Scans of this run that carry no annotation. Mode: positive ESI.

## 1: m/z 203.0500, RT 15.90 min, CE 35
m/e | I [%]
----- | -----
112.942 | 39
137.101 | 7
139.183 | 6
142.885 | 9
144.133 | 4
157.021 | 28
158.016 | 5
167.053 | 4
173.008 | 9
174.785 | 7
185.027 | 100
193.912 | 5

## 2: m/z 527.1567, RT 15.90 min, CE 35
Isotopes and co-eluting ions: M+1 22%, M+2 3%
m/e | I [%]
----- | -----
347.137 | 39
348.193 | 9
365.169 | 100
366.215 | 29
407.210 | 2
467.200 | 21
468.240 | 8
509.303 | 10
510.266 | 5

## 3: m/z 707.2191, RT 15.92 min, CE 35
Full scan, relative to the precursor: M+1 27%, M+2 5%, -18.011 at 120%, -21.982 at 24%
m/e | I [%]
----- | -----
365.176 | 100
506.181 | 4
514.752 | 6

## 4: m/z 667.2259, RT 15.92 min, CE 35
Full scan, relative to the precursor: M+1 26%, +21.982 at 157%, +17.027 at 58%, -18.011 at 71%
m/e | I [%]
----- | -----
371.935 | 29
424.329 | 49
542.638 | 100
648.851 | 87

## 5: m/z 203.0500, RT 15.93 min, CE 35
m/e | I [%]
----- | -----
60.034 | 4
113.013 | 16
124.844 | 7
127.020 | 5
143.033 | 33
157.123 | 31
167.068 | 11
171.956 | 8
174.996 | 13
182.913 | 10
184.904 | 100

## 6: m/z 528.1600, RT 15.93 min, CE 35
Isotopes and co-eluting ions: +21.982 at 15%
m/e | I [%]
----- | -----
305.200 | 7
347.103 | 48
348.127 | 11
365.271 | 100
366.128 | 41
437.065 | 8
449.505 | 3
467.263 | 19
468.169 | 8
469.488 | 8
509.290 | 14
510.120 | 2

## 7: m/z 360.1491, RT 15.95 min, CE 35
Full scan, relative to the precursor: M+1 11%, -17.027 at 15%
m/e | I [%]
----- | -----
325.038 | 100
340.915 | 6
342.159 | 16
343.187 | 4

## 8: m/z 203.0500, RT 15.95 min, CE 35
m/e | I [%]
----- | -----
102.961 | 2
110.872 | 9
112.859 | 24
138.874 | 2
143.005 | 23
156.987 | 22
159.089 | 4
161.050 | 4
166.996 | 33
173.107 | 6
175.119 | 5
185.025 | 100
185.940 | 6

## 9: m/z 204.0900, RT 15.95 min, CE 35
m/e | I [%]
----- | -----
59.956 | 2
83.957 | 4
85.055 | 5
95.996 | 18
113.939 | 53
125.884 | 41
126.909 | 8
138.014 | 29
143.884 | 40
144.921 | 15
149.997 | 5
156.091 | 18
157.973 | 8
162.000 | 7
162.913 | 9
167.986 | 100
186.048 | 72
187.092 | 9

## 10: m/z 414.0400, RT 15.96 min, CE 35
m/e | I [%]
----- | -----
170.969 | 3
189.005 | 9
294.009 | 16
301.280 | 79
302.236 | 11
322.121 | 4
324.117 | 100
348.798 | 5
349.928 | 3
353.070 | 3
356.788 | 3
366.095 | 3
368.016 | 11
369.395 | 5
374.183 | 4
377.329 | 5
385.451 | 3
395.980 | 21

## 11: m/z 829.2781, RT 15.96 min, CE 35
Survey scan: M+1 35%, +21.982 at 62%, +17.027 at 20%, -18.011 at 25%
m/e | I [%]
----- | -----
466.616 | 100
665.828 | 33
812.403 | 20

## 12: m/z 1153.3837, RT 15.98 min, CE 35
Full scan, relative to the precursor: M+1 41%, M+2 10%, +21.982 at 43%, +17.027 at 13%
m/e | I [%]
----- | -----
350.102 | 48
362.068 | 100

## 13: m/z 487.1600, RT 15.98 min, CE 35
m/e | I [%]
----- | -----
144.947 | 5
244.023 | 100
287.950 | 13
289.273 | 12
323.311 | 6
324.794 | 72
367.196 | 50
368.233 | 5
370.399 | 19
387.363 | 10
397.139 | 7
398.196 | 12
398.924 | 14
432.776 | 14
440.957 | 6
468.346 | 19
469.237 | 7
479.124 | 21

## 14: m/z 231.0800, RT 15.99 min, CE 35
m/e | I [%]
----- | -----
117.148 | 5
126.991 | 12
140.870 | 43
149.052 | 13
165.070 | 8
168.906 | 9
170.913 | 11
176.856 | 22
183.031 | 17
184.913 | 93
186.895 | 46
189.049 | 10
189.985 | 12
195.056 | 23
201.146 | 5
213.074 | 100
214.116 | 4
221.772 | 52

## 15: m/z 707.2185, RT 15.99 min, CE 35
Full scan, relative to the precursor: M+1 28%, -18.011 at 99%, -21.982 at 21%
m/e | I [%]
----- | -----
365.243 | 100
366.307 | 81
544.972 | 7
570.573 | 3
669.996 | 5
675.613 | 16

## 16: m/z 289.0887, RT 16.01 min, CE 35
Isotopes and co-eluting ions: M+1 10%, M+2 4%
m/e | I [%]
----- | -----
171.018 | 4
189.044 | 100
271.084 | 86
280.118 | 17

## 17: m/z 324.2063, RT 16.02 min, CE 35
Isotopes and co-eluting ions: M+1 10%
m/e | I [%]
----- | -----
212.089 | 2
268.157 | 100

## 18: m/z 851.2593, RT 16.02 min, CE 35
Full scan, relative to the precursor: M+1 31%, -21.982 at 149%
m/e | I [%]
----- | -----
347.201 | 4
509.253 | 14
527.256 | 31
528.260 | 2
671.291 | 27
689.435 | 100
690.487 | 4
791.378 | 27
792.510 | 5
834.404 | 2

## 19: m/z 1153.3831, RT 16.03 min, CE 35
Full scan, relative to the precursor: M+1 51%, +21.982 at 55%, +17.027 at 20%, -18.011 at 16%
m/e | I [%]
----- | -----
533.231 | 46
770.362 | 24
1056.614 | 7
1115.803 | 100

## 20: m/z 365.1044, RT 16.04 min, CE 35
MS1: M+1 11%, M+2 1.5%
m/e | I [%]
----- | -----
184.962 | 8
203.023 | 72
245.145 | 4
275.116 | 17
305.093 | 100
306.165 | 3
347.214 | 89

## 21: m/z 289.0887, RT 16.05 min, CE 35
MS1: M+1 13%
m/e | I [%]
----- | -----
188.977 | 100
199.006 | 3
225.015 | 2
228.999 | 2
271.178 | 83
280.059 | 24

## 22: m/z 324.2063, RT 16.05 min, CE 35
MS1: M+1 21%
m/e | I [%]
----- | -----
212.098 | 3
268.242 | 100
305.987 | 2

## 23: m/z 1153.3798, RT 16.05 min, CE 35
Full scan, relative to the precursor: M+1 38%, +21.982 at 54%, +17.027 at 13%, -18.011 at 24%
m/e | I [%]
----- | -----
1099.711 | 44
1104.625 | 100

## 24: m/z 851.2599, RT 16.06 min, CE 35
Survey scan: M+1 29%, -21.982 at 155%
m/e | I [%]
----- | -----
295.746 | 5
347.325 | 6
509.275 | 24
527.355 | 49
629.393 | 4
671.174 | 37
672.472 | 5
689.409 | 100
690.484 | 7
731.349 | 2
742.571 | 3
761.034 | 3
791.332 | 41
792.468 | 8
832.851 | 5
833.587 | 3

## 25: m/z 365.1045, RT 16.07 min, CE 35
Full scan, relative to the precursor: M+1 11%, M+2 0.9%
m/e | I [%]
----- | -----
184.963 | 15
203.059 | 66
245.116 | 4
275.264 | 10
305.106 | 100
335.007 | 2
347.208 | 76
348.086 | 2

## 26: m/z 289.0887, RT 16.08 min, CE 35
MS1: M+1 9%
m/e | I [%]
----- | -----
171.115 | 4
189.006 | 96
222.897 | 2
271.098 | 100
279.958 | 16

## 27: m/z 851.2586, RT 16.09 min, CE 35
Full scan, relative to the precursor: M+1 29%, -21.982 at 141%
m/e | I [%]
----- | -----
384.924 | 4
467.452 | 8
509.452 | 4
527.168 | 12
599.512 | 3
629.335 | 3
671.299 | 18
689.298 | 100
690.006 | 2
790.511 | 5
791.314 | 24
792.440 | 6
805.506 | 2

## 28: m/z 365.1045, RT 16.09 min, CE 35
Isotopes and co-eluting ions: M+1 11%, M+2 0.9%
m/e | I [%]
----- | -----
185.029 | 11
185.998 | 3
203.111 | 47
203.951 | 42
205.099 | 3
275.105 | 6
276.046 | 20
305.280 | 53
306.200 | 84
325.000 | 2
336.177 | 6
347.235 | 23
348.213 | 100

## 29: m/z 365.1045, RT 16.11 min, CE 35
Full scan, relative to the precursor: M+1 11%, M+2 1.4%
m/e | I [%]
----- | -----
184.976 | 21
186.032 | 17
202.943 | 85
204.057 | 53
205.056 | 2
246.155 | 4
257.939 | 5
272.143 | 2
273.907 | 3
275.125 | 17
276.056 | 25
284.196 | 4
305.224 | 80
306.092 | 62
316.815 | 4
329.323 | 2
347.218 | 33
348.271 | 100

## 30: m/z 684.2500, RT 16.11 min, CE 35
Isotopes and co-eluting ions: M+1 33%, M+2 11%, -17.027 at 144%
m/e | I [%]
----- | -----
420.348 | 6
429.274 | 64
486.363 | 84
544.290 | 8
558.353 | 34
623.981 | 20
633.594 | 11
647.958 | 10
648.648 | 20
656.168 | 12
661.862 | 100
665.333 | 16
666.364 | 23

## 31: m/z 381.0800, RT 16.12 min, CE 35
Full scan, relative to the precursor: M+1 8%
m/e | I [%]
----- | -----
196.147 | 19
219.169 | 41
262.883 | 33
271.225 | 9
280.833 | 32
282.130 | 17
290.799 | 55
297.180 | 8
311.799 | 18
317.077 | 9
320.922 | 67
334.656 | 37
335.302 | 100
344.746 | 49
350.984 | 25
362.306 | 83
363.082 | 93
364.232 | 15

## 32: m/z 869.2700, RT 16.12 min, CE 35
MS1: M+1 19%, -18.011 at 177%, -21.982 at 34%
m/e | I [%]
----- | -----
275.323 | 16
365.087 | 23
511.262 | 51
527.355 | 16
757.590 | 65
808.403 | 13
832.882 | 100

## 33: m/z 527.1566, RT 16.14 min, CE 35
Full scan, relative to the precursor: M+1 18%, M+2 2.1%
m/e | I [%]
----- | -----
347.123 | 33
365.185 | 100
366.266 | 2
467.328 | 24
509.304 | 10

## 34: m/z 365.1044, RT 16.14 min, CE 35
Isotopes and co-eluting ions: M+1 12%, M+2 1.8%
m/e | I [%]
----- | -----
185.077 | 9
185.923 | 7
203.000 | 50
204.041 | 31
246.062 | 9
250.944 | 2
275.205 | 6
276.063 | 19
290.028 | 3
305.139 | 38
306.150 | 67
307.072 | 5
320.009 | 3
325.100 | 2
347.027 | 18
348.201 | 100

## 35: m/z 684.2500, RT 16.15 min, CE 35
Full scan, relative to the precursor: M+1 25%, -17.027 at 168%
m/e | I [%]
----- | -----
324.979 | 100
429.111 | 12
453.115 | 20
468.207 | 24
486.739 | 70
522.085 | 68
538.825 | 22
544.131 | 46
562.133 | 14
578.453 | 18
593.498 | 47
597.468 | 36
627.036 | 34
649.264 | 67
664.634 | 24
666.926 | 31

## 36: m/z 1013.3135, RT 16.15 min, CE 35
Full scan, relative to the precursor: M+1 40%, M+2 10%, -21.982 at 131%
m/e | I [%]
----- | -----
318.362 | 3
392.342 | 3
467.701 | 6
509.050 | 17
527.446 | 8
671.359 | 35
689.405 | 38
833.437 | 35
851.435 | 100
953.463 | 50
954.889 | 5
995.679 | 2

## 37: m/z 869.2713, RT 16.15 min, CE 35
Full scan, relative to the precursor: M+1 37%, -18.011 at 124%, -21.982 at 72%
m/e | I [%]
----- | -----
347.255 | 8
407.497 | 64
419.462 | 12
517.599 | 25
527.198 | 100
676.590 | 36
689.161 | 10
689.934 | 20
707.429 | 29
808.951 | 17
842.068 | 28
851.326 | 42
851.959 | 52

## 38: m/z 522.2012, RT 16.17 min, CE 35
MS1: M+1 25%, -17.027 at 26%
m/e | I [%]
----- | -----
179.979 | 3
182.895 | 3
288.758 | 3
293.337 | 3
306.102 | 3
324.367 | 5
325.046 | 66
342.845 | 5
366.314 | 3
403.903 | 2
431.812 | 6
443.897 | 5
462.001 | 3
475.568 | 4
486.432 | 100
487.082 | 70
503.609 | 12
504.697 | 27

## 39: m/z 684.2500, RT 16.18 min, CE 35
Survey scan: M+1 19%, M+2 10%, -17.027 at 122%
m/e | I [%]
----- | -----
235.931 | 88
342.420 | 55
426.978 | 31
429.004 | 44
474.868 | 60
487.472 | 100
523.148 | 31
551.466 | 52
552.325 | 78
567.425 | 58
575.947 | 34
639.268 | 89
647.940 | 68
649.128 | 21

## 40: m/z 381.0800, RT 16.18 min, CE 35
m/e | I [%]
----- | -----
183.148 | 11
251.202 | 26
252.086 | 13
261.206 | 16
265.174 | 25
276.231 | 5
289.351 | 7
290.184 | 62
291.155 | 41
317.029 | 31
322.821 | 21
335.130 | 34
343.085 | 7
345.047 | 7
361.014 | 4
363.058 | 100

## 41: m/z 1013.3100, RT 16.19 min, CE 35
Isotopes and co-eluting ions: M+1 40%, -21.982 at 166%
m/e | I [%]
----- | -----
347.136 | 3
498.438 | 3
499.231 | 2
509.189 | 10
527.198 | 11
671.532 | 13
689.127 | 19
689.745 | 8
791.536 | 8
833.425 | 30
851.287 | 100
893.379 | 7
923.243 | 3
942.166 | 3
953.285 | 42
954.702 | 4
995.395 | 3

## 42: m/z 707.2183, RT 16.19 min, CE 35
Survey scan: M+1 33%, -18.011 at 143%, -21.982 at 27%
m/e | I [%]
----- | -----
365.290 | 89
366.261 | 100
448.969 | 9
455.827 | 4
489.336 | 10
507.975 | 2
525.921 | 7
545.192 | 5
577.892 | 4
610.006 | 5
644.441 | 8
650.938 | 4

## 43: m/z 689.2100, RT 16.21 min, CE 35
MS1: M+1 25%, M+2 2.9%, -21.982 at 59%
m/e | I [%]
----- | -----
347.245 | 15
365.166 | 18
467.400 | 3
509.231 | 61
527.284 | 100
528.485 | 4
570.416 | 2
599.270 | 4
629.341 | 28
671.500 | 6

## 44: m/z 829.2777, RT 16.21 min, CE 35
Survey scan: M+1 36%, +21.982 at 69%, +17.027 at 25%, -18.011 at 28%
m/e | I [%]
----- | -----
325.280 | 40
336.387 | 16
367.369 | 39
395.421 | 12
487.127 | 43
586.594 | 6
591.261 | 80
649.019 | 20
689.650 | 15
700.622 | 23
711.347 | 100
782.217 | 16
784.663 | 28
810.638 | 34
812.069 | 12

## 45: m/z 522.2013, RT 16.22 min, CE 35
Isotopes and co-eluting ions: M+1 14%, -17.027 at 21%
m/e | I [%]
----- | -----
211.753 | 9
295.769 | 12
306.047 | 3
325.039 | 33
342.968 | 11
378.044 | 8
404.908 | 8
433.450 | 6
461.371 | 5
468.345 | 10
486.720 | 100
487.327 | 26
489.192 | 18
504.804 | 20

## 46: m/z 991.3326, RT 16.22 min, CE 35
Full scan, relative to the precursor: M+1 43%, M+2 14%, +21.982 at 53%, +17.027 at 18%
m/e | I [%]
----- | -----
524.989 | 48
835.226 | 100
871.466 | 41
973.960 | 99

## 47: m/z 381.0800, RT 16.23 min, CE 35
m/e | I [%]
----- | -----
201.152 | 23
219.199 | 41
249.102 | 9
251.266 | 66
261.311 | 38
262.948 | 19
264.099 | 28
266.136 | 6
289.993 | 34
291.030 | 26
306.002 | 12
316.852 | 14
334.279 | 44
335.189 | 100
345.002 | 17
351.026 | 9
356.815 | 8
362.774 | 43

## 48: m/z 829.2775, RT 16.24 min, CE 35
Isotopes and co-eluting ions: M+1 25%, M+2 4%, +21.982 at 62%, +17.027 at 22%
m/e | I [%]
----- | -----
396.771 | 78
487.015 | 80
536.557 | 63
637.265 | 63
647.622 | 53
682.859 | 21
689.586 | 70
706.230 | 100
710.947 | 40
754.907 | 41
798.615 | 39
811.399 | 35

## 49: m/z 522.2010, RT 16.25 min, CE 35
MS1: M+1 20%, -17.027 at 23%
m/e | I [%]
----- | -----
152.098 | 2
209.078 | 3
289.029 | 2
297.347 | 4
325.060 | 54
342.845 | 18
351.997 | 3
411.479 | 3
449.249 | 4
468.216 | 2
476.086 | 3
486.065 | 7
486.881 | 100
501.956 | 3
503.705 | 5
504.790 | 24
510.284 | 3
512.396 | 5

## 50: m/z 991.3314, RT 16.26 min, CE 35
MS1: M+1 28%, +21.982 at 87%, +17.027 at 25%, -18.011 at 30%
m/e | I [%]
----- | -----
379.876 | 76
648.052 | 100

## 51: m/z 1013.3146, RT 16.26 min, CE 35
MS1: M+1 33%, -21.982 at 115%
m/e | I [%]
----- | -----
347.238 | 6
467.056 | 6
509.188 | 19
527.321 | 11
671.295 | 31
689.401 | 57
791.427 | 2
833.500 | 47
851.464 | 100
893.390 | 2
953.469 | 31
995.660 | 7

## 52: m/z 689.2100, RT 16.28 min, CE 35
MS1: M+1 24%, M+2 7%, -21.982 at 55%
m/e | I [%]
----- | -----
347.168 | 17
365.213 | 15
509.317 | 56
527.238 | 100
528.290 | 2
569.413 | 3
599.376 | 2
629.383 | 32
671.258 | 4

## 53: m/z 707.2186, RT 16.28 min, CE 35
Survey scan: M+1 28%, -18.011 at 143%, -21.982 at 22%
m/e | I [%]
----- | -----
313.260 | 4
365.241 | 100
400.820 | 3
500.452 | 2
551.251 | 2
597.005 | 5
649.261 | 3
670.923 | 3
677.658 | 3
689.560 | 7

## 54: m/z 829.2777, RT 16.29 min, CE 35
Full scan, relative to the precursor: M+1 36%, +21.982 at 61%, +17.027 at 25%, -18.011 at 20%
m/e | I [%]
----- | -----
516.944 | 100
689.631 | 71

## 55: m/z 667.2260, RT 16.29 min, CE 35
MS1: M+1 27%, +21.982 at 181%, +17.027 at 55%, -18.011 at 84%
m/e | I [%]
----- | -----
271.010 | 10
324.921 | 11
326.110 | 4
360.292 | 6
429.231 | 25
527.263 | 100
549.143 | 9
630.862 | 44
648.903 | 15
657.068 | 6

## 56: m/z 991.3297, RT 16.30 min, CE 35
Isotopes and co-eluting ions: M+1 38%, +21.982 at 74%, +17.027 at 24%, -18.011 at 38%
m/e | I [%]
----- | -----
747.367 | 50
983.415 | 100

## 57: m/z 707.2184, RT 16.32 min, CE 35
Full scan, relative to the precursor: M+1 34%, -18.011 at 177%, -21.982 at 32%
m/e | I [%]
----- | -----
365.170 | 100
526.352 | 4
527.157 | 2
545.312 | 6
577.046 | 3
647.400 | 2
670.959 | 5

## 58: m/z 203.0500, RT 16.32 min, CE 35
m/e | I [%]
----- | -----
99.001 | 2
112.962 | 36
114.871 | 3
142.990 | 30
157.056 | 14
161.193 | 6
173.009 | 7
175.043 | 12
185.079 | 100

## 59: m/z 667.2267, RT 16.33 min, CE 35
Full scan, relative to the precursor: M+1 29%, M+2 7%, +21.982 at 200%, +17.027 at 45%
m/e | I [%]
----- | -----
365.276 | 14
527.330 | 100
630.726 | 10
662.543 | 60

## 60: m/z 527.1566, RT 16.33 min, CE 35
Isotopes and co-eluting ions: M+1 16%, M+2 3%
m/e | I [%]
----- | -----
305.189 | 6
335.083 | 2
347.252 | 41
348.251 | 9
365.182 | 100
366.108 | 26
437.413 | 4
449.363 | 3
467.324 | 27
468.197 | 7
509.235 | 14
510.072 | 4

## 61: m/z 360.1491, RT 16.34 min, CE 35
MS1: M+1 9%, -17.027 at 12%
m/e | I [%]
----- | -----
162.871 | 4
288.946 | 4
324.316 | 11
325.051 | 100
341.224 | 3
342.058 | 13
342.889 | 10

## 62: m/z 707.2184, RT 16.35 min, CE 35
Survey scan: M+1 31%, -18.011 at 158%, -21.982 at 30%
m/e | I [%]
----- | -----
365.237 | 100
559.053 | 3
671.273 | 2
689.100 | 9

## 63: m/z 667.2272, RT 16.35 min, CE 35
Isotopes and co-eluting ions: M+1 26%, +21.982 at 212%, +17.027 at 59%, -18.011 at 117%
m/e | I [%]
----- | -----
325.716 | 19
386.985 | 9
429.395 | 32
459.008 | 9
487.028 | 16
488.156 | 18
527.268 | 100
569.169 | 9
594.441 | 5
630.919 | 27
649.426 | 8

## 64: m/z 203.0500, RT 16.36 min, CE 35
m/e | I [%]
----- | -----
113.036 | 19
138.905 | 2
143.010 | 32
154.965 | 11
157.120 | 14
172.189 | 4
172.979 | 15
174.793 | 10
182.212 | 10
185.018 | 100
186.091 | 22

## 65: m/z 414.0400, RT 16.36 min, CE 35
m/e | I [%]
----- | -----
170.964 | 3
294.075 | 7
301.141 | 36
324.027 | 100
367.859 | 3
396.024 | 15

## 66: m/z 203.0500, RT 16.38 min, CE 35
m/e | I [%]
----- | -----
112.913 | 22
142.999 | 26
161.083 | 4
172.878 | 4
184.995 | 100

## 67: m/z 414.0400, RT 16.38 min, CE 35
m/e | I [%]
----- | -----
170.853 | 5
188.927 | 8
202.930 | 2
293.948 | 4
301.184 | 98
302.164 | 14
307.127 | 2
322.270 | 6
324.092 | 100
335.206 | 2
355.308 | 4
365.795 | 2
368.020 | 12
377.903 | 8
384.215 | 7
395.434 | 9
396.161 | 10

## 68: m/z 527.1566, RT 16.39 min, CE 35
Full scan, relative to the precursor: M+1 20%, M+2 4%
m/e | I [%]
----- | -----
305.249 | 4
347.154 | 42
348.247 | 21
365.164 | 100
366.143 | 29
406.713 | 2
407.350 | 3
467.279 | 15
468.329 | 5
469.423 | 3
509.306 | 7
510.278 | 6
511.311 | 4

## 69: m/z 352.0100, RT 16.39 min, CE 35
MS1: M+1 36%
m/e | I [%]
----- | -----
233.015 | 2
234.021 | 16
245.848 | 5
251.939 | 4
261.973 | 15
304.024 | 7
316.016 | 49
333.979 | 100

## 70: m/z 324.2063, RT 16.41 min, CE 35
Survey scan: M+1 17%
m/e | I [%]
----- | -----
212.160 | 2
268.170 | 100

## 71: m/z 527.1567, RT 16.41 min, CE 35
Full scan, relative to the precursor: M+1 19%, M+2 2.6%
m/e | I [%]
----- | -----
305.173 | 2
347.245 | 46
348.217 | 9
365.156 | 100
366.247 | 25
407.116 | 2
408.173 | 2
437.214 | 2
467.276 | 23
468.278 | 7
509.281 | 14
510.348 | 2

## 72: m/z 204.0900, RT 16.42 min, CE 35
m/e | I [%]
----- | -----
84.019 | 4
96.988 | 3
109.029 | 2
110.071 | 3
113.882 | 55
126.012 | 29
126.910 | 7
137.998 | 20
143.972 | 34
145.006 | 16
149.891 | 6
156.053 | 15
157.927 | 5
163.063 | 3
168.007 | 100
186.029 | 55
187.035 | 9
191.879 | 3

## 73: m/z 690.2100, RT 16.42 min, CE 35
m/e | I [%]
----- | -----
192.224 | 3
347.064 | 16
348.120 | 11
365.198 | 24
366.389 | 3
489.310 | 4
509.354 | 43
510.332 | 29
527.339 | 100
528.299 | 62
600.314 | 4
601.285 | 3
629.506 | 25
630.359 | 6
671.487 | 4
672.624 | 6

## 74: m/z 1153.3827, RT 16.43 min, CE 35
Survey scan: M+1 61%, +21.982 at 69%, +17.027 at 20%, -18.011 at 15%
m/e | I [%]
----- | -----
729.382 | 17
819.268 | 54
1066.768 | 100

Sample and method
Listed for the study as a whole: food metagenome, blank sample
MS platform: LTQ-FT (Thermo Fisher Scientific)
Run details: organism: food metagenome; food: Bread
Project: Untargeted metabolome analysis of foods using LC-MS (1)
